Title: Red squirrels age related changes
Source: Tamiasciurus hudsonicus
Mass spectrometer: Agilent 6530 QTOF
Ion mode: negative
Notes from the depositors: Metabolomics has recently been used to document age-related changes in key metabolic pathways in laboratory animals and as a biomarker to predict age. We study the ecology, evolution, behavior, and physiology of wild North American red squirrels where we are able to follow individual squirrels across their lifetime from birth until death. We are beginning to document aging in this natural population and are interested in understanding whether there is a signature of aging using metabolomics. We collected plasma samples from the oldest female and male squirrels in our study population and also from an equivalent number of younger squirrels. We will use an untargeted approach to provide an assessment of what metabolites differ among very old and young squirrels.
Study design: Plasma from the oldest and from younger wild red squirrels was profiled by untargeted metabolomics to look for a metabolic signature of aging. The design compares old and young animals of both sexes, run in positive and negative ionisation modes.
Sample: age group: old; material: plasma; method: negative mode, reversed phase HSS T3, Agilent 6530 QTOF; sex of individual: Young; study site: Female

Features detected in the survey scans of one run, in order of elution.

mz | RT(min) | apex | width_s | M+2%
357.095 | 1.88 | 2.0e3 | 2 | -
413.003 | 1.88 | 1.3e3 | 7 | -
88.988 | 1.88 | 1.2e3 | 10 | -
160.045 | 1.92 | 2.7e3 | 9 | -
207.836 | 1.95 | 2.5e3 | 36 | -
205.839 | 1.98 | 2.7e3 | 36 | -
199.804 | 1.98 | 1.6e3 | 20 | -
190.928 | 2.00 | 1.5e3 | 30 | -
164.945 | 2.06 | 3.9e3 | 20 | -
256.105 | 2.09 | 1.2e3 | 5 | -
203.056 | 2.11 | 2.8e3 | 5 | -
365.018 | 2.12 | 4.6e3 | 7 | 12
145.051 | 2.13 | 5.5e3 | 6 | -
131.035 | 2.13 | 3.0e3 | 9 | -
147.065 | 2.20 | 1.7e3 | 10 | -
343.051 | 2.21 | 1.2e3 | 10 | -
142.050 | 2.22 | 4.5e3 | 5 | -
215.033 | 2.22 | 2.6e3 | 30 | -
275.065 | 2.23 | 6.2e3 | 10 | -
265.037 | 2.23 | 2.4e3 | 9 | -
367.125 | 2.23 | 1.4e3 | 8 | -
327.023 | 2.24 | 1.5e3 | 8 | -
234.981 | 2.24 | 1.4e3 | 10 | -
117.055 | 2.28 | 4.3e3 | 8 | -
172.998 | 2.33 | 1.9e3 | 13 | -
183.027 | 2.33 | 3.7e3 | 12 | -
207.930 | 2.36 | 1.3e3 | 32 | -
215.032 | 2.37 | 1.7e3 | 3 | -
197.807 | 2.38 | 1.6e3 | 11 | -
190.929 | 2.39 | 1.5e3 | 5 | -
180.972 | 2.41 | 1.5e3 | 37 | -
270.120 | 2.43 | 1.5e3 | 11 | -
190.926 | 2.45 | 1.4e3 | 6 | -
197.022 | 2.48 | 1.3e3 | 4 | -
215.032 | 2.49 | 4.0e3 | 4 | -
289.944 | 2.50 | 2.6e3 | 3 | -
291.941 | 2.50 | 1.9e3 | 3 | -
233.060 | 2.51 | 2.6e3 | 8 | -
445.119 | 2.51 | 1.2e3 | 6 | -
216.981 | 2.52 | 4.8e3 | 22 | -
224.028 | 2.53 | 2.1e3 | 7 | -
200.048 | 2.54 | 1.4e3 | 8 | -
109.029 | 2.56 | 4.0e3 | 8 | -
376.047 | 2.56 | 3.0e3 | 5 | -
256.973 | 2.56 | 2.6e3 | 14 | -
294.032 | 2.56 | 2.4e3 | 9 | -
284.017 | 2.56 | 1.9e3 | 9 | -
351.132 | 2.57 | 6.6e3 | 6 | -
400.962 | 2.57 | 4.4e3 | 5 | 15
260.059 | 2.57 | 2.5e3 | 8 | -
419.119 | 2.57 | 1.9e3 | 7 | -
222.030 | 2.58 | 5.5e3 | 9 | -
413.102 | 2.58 | 1.3e3 | 7 | -
59.015 | 2.58 | 1.3e3 | 7 | -
246.944 | 2.58 | 2.5e3 | 12 | -
300.046 | 2.58 | 2.2e3 | 9 | -
237.065 | 2.58 | 1.5e3 | 11 | -
310.002 | 2.58 | 1.5e3 | 9 | -
144.066 | 2.63 | 5.1e3 | 9 | -
367.125 | 2.63 | 2.1e3 | 5 | -
129.019 | 2.64 | 3.4e3 | 12 | -
131.035 | 2.69 | 2.5e3 | 11 | -
257.819 | 2.71 | 3.6e3 | 20 | -
259.816 | 2.73 | 1.2e3 | 22 | -
267.107 | 2.73 | 3.6e3 | 8 | -
205.839 | 2.73 | 2.5e3 | 52 | -
255.822 | 2.75 | 3.7e3 | 26 | -
432.148 | 2.76 | 1.3e3 | 11 | -
207.836 | 2.77 | 2.2e3 | 58 | -
313.057 | 2.80 | 2.6e3 | 5 | -
171.066 | 2.80 | 1.4e3 | 13 | -
190.927 | 2.82 | 1.7e3 | 62 | -
287.088 | 2.83 | 2.2e3 | 6 | -
164.836 | 2.83 | 2.5e3 | 53 | -
277.061 | 2.83 | 1.5e3 | 3 | -
236.096 | 2.84 | 3.6e3 | 6 | -
174.956 | 2.88 | 5.5e3 | 34 | -
87.046 | 2.89 | 1.2e3 | 4 | -
160.842 | 2.90 | 6.7e3 | 59 | -
73.030 | 2.95 | 2.0e3 | 6 | -
161.078 | 3.00 | 1.3e3 | 8 | -
233.015 | 3.01 | 1.3e3 | 10 | -
162.839 | 3.03 | 6.2e3 | 51 | -
207.051 | 3.03 | 1.7e3 | 41 | -
164.936 | 3.03 | 1.6e3 | 10 | -
242.942 | 3.03 | 1.2e3 | 30 | -
612.313 | 3.06 | 1.4e3 | 4 | -
185.043 | 3.08 | 4.6e3 | 13 | -
59.015 | 3.08 | 1.6e3 | 7 | -
87.046 | 3.09 | 1.8e3 | 6 | -
241.920 | 3.09 | 1.3e3 | 7 | -
194.046 | 3.11 | 2.6e3 | 6 | -
240.978 | 3.13 | 1.4e3 | 5 | -
357.083 | 3.15 | 3.6e3 | 4 | -
225.086 | 3.15 | 2.1e3 | 3 | -
174.962 | 3.20 | 4.4e3 | 3 | -
461.094 | 3.20 | 3.2e3 | 6 | -
261.008 | 3.23 | 1.3e3 | 19 | -
246.992 | 3.26 | 5.2e3 | 19 | -
207.050 | 3.26 | 1.8e3 | 24 | -
182.044 | 3.26 | 1.2e3 | 6 | -
117.056 | 3.28 | 6.6e3 | 6 | -
164.936 | 3.35 | 1.5e3 | 14 | -
276.062 | 3.38 | 2.0e3 | 7 | -
286.090 | 3.38 | 3.3e3 | 8 | -
254.080 | 3.38 | 3.2e3 | 8 | -
313.057 | 3.42 | 1.4e3 | 4 | -
176.038 | 3.43 | 3.8e3 | 9 | -
149.028 | 3.45 | 2.6e3 | 9 | -
102.956 | 3.49 | 1.5e3 | 17 | -
180.972 | 3.53 | 1.7e3 | 60 | -
164.932 | 3.53 | 1.4e3 | 12 | -
174.957 | 3.56 | 5.0e3 | 23 | -
185.044 | 3.58 | 1.9e3 | 6 | -
175.009 | 3.59 | 1.5e3 | 6 | -
461.094 | 3.60 | 5.2e3 | 5 | -
343.067 | 3.60 | 3.4e3 | 6 | -
213.037 | 3.62 | 3.8e3 | 6 | -
253.119 | 3.63 | 2.9e3 | 5 | -
217.022 | 3.63 | 2.5e3 | 6 | -
167.032 | 3.64 | 4.3e3 | 8 | -
217.021 | 3.64 | 2.8e3 | 4 | -
330.951 | 3.64 | 1.2e3 | 10 | -
333.043 | 3.65 | 1.3e3 | 6 | -
265.035 | 3.66 | 2.9e3 | 7 | -
181.027 | 3.66 | 2.4e3 | 7 | -
83.051 | 3.66 | 2.2e3 | 6 | -
313.090 | 3.66 | 2.1e3 | 6 | -
389.081 | 3.66 | 1.3e3 | 6 | -
371.122 | 3.67 | 5.0e3 | 6 | 97
189.076 | 3.67 | 3.6e3 | 6 | -
393.104 | 3.67 | 2.3e3 | 7 | 72
272.073 | 3.67 | 2.2e3 | 8 | -
207.076 | 3.68 | 2.0e3 | 4 | -
274.061 | 3.68 | 2.0e3 | 8 | -
872.253 | 3.68 | 1.6e3 | 5 | 76
101.060 | 3.68 | 1.5e3 | 7 | -
841.305 | 3.68 | 1.4e3 | 5 | -
653.196 | 3.68 | 1.2e3 | 4 | -
499.064 | 3.68 | 1.2e3 | 7 | -
301.065 | 3.69 | 2.9e3 | 8 | -
843.299 | 3.69 | 2.1e3 | 6 | 71
657.221 | 3.69 | 1.7e3 | 5 | -
249.088 | 3.69 | 1.2e3 | 7 | -
299.072 | 3.69 | 2.7e3 | 8 | -
659.216 | 3.69 | 1.8e3 | 5 | -
285.057 | 3.69 | 1.6e3 | 5 | -
493.117 | 3.69 | 1.5e3 | 7 | -
144.066 | 3.69 | 1.5e3 | 8 | -
251.080 | 3.69 | 1.3e3 | 7 | -
489.108 | 3.70 | 2.0e3 | 7 | 109
499.133 | 3.70 | 1.5e3 | 8 | -
322.006 | 3.70 | 1.4e3 | 5 | -
333.039 | 3.72 | 1.5e3 | 10 | -
253.062 | 3.73 | 3.4e3 | 4 | -
341.052 | 3.73 | 1.2e3 | 6 | -
197.028 | 3.74 | 1.7e3 | 5 | -
339.058 | 3.74 | 1.6e3 | 10 | -
215.033 | 3.74 | 3.0e3 | 16 | -
129.056 | 3.77 | 1.4e3 | 16 | -
207.051 | 3.79 | 1.3e3 | 15 | -
207.835 | 3.80 | 1.3e3 | 6 | -
207.837 | 3.83 | 1.5e3 | 11 | -
373.093 | 3.89 | 1.7e3 | 10 | -
239.009 | 3.91 | 1.6e3 | 8 | -
383.121 | 3.92 | 1.8e3 | 10 | -
249.037 | 3.93 | 3.2e3 | 8 | -
281.100 | 3.94 | 3.1e3 | 5 | -
400.160 | 3.94 | 1.7e3 | 4 | -
264.110 | 3.95 | 4.1e3 | 5 | -
473.192 | 3.95 | 2.6e3 | 4 | -
261.010 | 3.95 | 1.2e3 | 12 | -
422.114 | 3.96 | 2.3e3 | 4 | -
131.071 | 3.98 | 2.1e3 | 6 | -
203.002 | 3.99 | 6.4e3 | 8 | -
369.016 | 4.00 | 1.3e3 | 4 | -
224.054 | 4.04 | 1.4e3 | 6 | -
356.067 | 4.05 | 1.4e3 | 4 | -
355.067 | 4.06 | 7.8e3 | 5 | -
164.935 | 4.06 | 1.3e3 | 5 | -
259.816 | 4.06 | 1.2e3 | 12 | -
157.051 | 4.07 | 6.6e3 | 6 | -
175.022 | 4.07 | 1.3e3 | 10 | -
255.822 | 4.09 | 3.9e3 | 12 | -
205.839 | 4.09 | 2.1e3 | 32 | -
261.007 | 4.09 | 1.6e3 | 13 | -
321.044 | 4.09 | 1.4e3 | 7 | -
593.113 | 4.09 | 5.2e3 | 4 | 13
343.021 | 4.09 | 3.7e3 | 10 | 44
369.014 | 4.09 | 2.1e3 | 5 | -
365.004 | 4.09 | 1.4e3 | 11 | -
164.835 | 4.10 | 2.8e3 | 12 | -
375.030 | 4.10 | 2.7e3 | 5 | -
374.957 | 4.10 | 1.2e3 | 6 | -
257.819 | 4.11 | 3.3e3 | 10 | -
151.039 | 4.14 | 1.5e3 | 7 | -
137.024 | 4.15 | 2.7e3 | 5 | -
242.943 | 4.16 | 1.3e3 | 45 | -
224.056 | 4.17 | 1.7e3 | 5 | -
190.054 | 4.18 | 4.9e3 | 7 | -
